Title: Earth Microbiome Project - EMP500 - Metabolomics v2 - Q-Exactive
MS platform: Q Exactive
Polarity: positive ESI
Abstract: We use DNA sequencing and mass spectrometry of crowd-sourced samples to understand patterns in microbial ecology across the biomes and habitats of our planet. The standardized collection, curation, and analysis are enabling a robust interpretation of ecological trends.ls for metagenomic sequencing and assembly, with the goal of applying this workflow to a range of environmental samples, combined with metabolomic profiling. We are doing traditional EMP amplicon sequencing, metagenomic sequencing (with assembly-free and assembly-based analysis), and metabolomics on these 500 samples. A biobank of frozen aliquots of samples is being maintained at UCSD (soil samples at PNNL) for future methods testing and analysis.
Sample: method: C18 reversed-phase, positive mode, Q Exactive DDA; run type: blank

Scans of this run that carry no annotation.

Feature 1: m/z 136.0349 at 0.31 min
**STRONG, 30-100%** 113.0189, 122.0193
**MEDIUM, 10-30%** 99.0033, 136.0349
**WEAK, 0-10%** 76.9332, 84.9599, 97.0076, 111.0233, 117.9594

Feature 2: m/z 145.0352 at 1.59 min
**STRONG, 30-100%** 122.0192
**MEDIUM, 10-30%** 84.9598, 97.0076
**WEAK, 0-10%** 104.0086, 121.9661

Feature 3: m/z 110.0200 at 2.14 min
**STRONG, 30-100%** 87.0042
**MEDIUM, 10-30%** 77.9990, 96.0093
**WEAK, 0-10%** 67.0545, 72.9374, 86.0067

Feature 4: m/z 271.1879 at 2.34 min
**STRONG, 30-100%** 254.2474, 271.1880
**WEAK, 0-10%** 53.8991, 100.0755, 141.1861, 157.0144, 159.8220, 198.1927, 210.1770, 268.1097

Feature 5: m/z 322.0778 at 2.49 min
**STRONG, 30-100%** 299.0616
**MEDIUM, 10-30%** 281.0510, 283.0307, 300.0629
**WEAK, 0-10%** 59.9917, 65.0643, 105.8919, 198.8707

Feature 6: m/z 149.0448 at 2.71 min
**STRONG, 30-100%** 105.0335
**WEAK, 0-10%** 89.8777, 91.0574

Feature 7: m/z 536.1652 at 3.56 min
**STRONG, 30-100%** 167.0554, 299.0617
**MEDIUM, 10-30%** 91.0574, 149.0448, 281.0505, 300.0629, 344.9758
**WEAK, 0-10%** 73.0471, 223.0640, 225.0427, 239.0950, 283.0311, 359.0286, 415.0389

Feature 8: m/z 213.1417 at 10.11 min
**STRONG, 30-100%** 145.0428, 195.1313, 213.1416
**MEDIUM, 10-30%** 129.0477, 179.0998, 197.1113
**WEAK, 0-10%** 60.0731, 81.9093, 131.0273

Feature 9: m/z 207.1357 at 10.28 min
**STRONG, 30-100%** 115.9640, 133.9745
**MEDIUM, 10-30%** 84.9596, 184.0012, 207.1352
**WEAK, 0-10%** 87.0539, 149.0600

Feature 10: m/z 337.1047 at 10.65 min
**STRONG, 30-100%** 337.1048
**MEDIUM, 10-30%** 64.9778
**WEAK, 0-10%** 274.7579, 315.8999

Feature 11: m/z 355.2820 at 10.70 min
**STRONG, 30-100%** 355.2822
**WEAK, 0-10%** 67.0273, 73.9438

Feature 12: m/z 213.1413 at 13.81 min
**STRONG, 30-100%** 129.0476, 145.0427, 213.1419
**MEDIUM, 10-30%** 195.1309, 197.1110
**WEAK, 0-10%** 86.0778, 162.9682, 166.1342

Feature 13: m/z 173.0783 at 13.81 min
**STRONG, 30-100%** 173.0784
**MEDIUM, 10-30%** 100.1122, 128.1432
**WEAK, 0-10%** 83.1052

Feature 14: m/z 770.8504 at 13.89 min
**STRONG, 30-100%** 90.9767, 158.9641, 226.9515
**MEDIUM, 10-30%** 362.9264
**WEAK, 0-10%** 59.0584

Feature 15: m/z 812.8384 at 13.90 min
**STRONG, 30-100%** 64.9778, 200.9523
**MEDIUM, 10-30%** 90.9766, 158.9646, 226.9503, 336.9272
**WEAK, 0-10%** 50.0214, 121.0533, 306.7366, 344.9261, 387.4010, 404.9153, 480.0951

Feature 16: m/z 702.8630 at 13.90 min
**STRONG, 30-100%** 90.9767, 158.9641, 226.9514
**MEDIUM, 10-30%** 362.9269
**WEAK, 0-10%** 697.0128
